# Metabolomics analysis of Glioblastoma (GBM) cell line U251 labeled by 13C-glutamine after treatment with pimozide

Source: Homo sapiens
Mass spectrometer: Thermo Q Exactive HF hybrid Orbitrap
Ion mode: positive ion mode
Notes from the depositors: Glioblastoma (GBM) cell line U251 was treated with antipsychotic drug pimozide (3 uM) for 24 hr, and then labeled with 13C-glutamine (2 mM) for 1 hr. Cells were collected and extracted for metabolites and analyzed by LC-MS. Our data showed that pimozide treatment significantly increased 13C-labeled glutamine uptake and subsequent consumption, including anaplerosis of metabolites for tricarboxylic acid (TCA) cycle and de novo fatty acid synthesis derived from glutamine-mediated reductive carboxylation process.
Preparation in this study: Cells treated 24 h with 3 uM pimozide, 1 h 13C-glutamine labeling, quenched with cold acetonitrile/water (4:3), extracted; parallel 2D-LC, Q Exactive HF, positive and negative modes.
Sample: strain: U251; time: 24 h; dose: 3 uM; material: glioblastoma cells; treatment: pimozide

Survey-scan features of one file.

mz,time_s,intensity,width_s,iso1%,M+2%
255.120,340,2.5e5,29,-,-
191.085,340,1.2e6,4,8,5
269.135,341,2.7e5,29,-,-
283.115,341,3.2e5,29,15,-
267.120,341,2.3e5,20,-,-
197.053,341,2.2e5,6,-,-
329.156,341,6.6e5,29,17,-
259.103,341,2.0e5,2,-,-
271.115,341,6.7e5,29,14,-
316.113,341,5.3e5,3,18,-
285.130,341,4.0e5,29,-,-
385.183,341,2.5e5,38,-,-
311.146,341,2.4e5,29,-,-
313.162,341,1.9e5,30,-,-
297.130,341,1.8e5,29,-,-
97.076,342,1.6e5,7,-,-
327.141,343,2.7e5,18,-,-
148.060,343,4.4e5,7,-,-
139.050,343,2.1e5,14,-,-
308.047,344,2.4e5,3,-,-
359.167,344,2.2e5,29,22,-
144.982,344,5.2e5,59,-,-
403.194,344,2.9e5,30,-,-
190.071,344,1.2e6,4,-,-
130.050,344,8.5e5,5,-,-
248.149,344,6.0e5,6,13,17
341.156,344,3.0e5,30,17,-
199.180,344,2.4e5,4,-,-
228.027,344,3.3e5,4,-,-
357.151,344,2.6e5,30,-,-
120.102,344,2.5e5,37,-,-
298.115,344,1.6e5,3,-,-
172.060,344,2.2e5,5,-,-
343.172,345,2.0e5,30,-,-
158.117,346,1.2e6,7,-,-
211.069,346,1.1e6,5,8,-
345.151,346,5.2e5,29,-,-
361.125,346,2.5e5,25,-,-
146.980,346,2.3e5,58,-,-
299.089,346,1.7e5,25,-,-
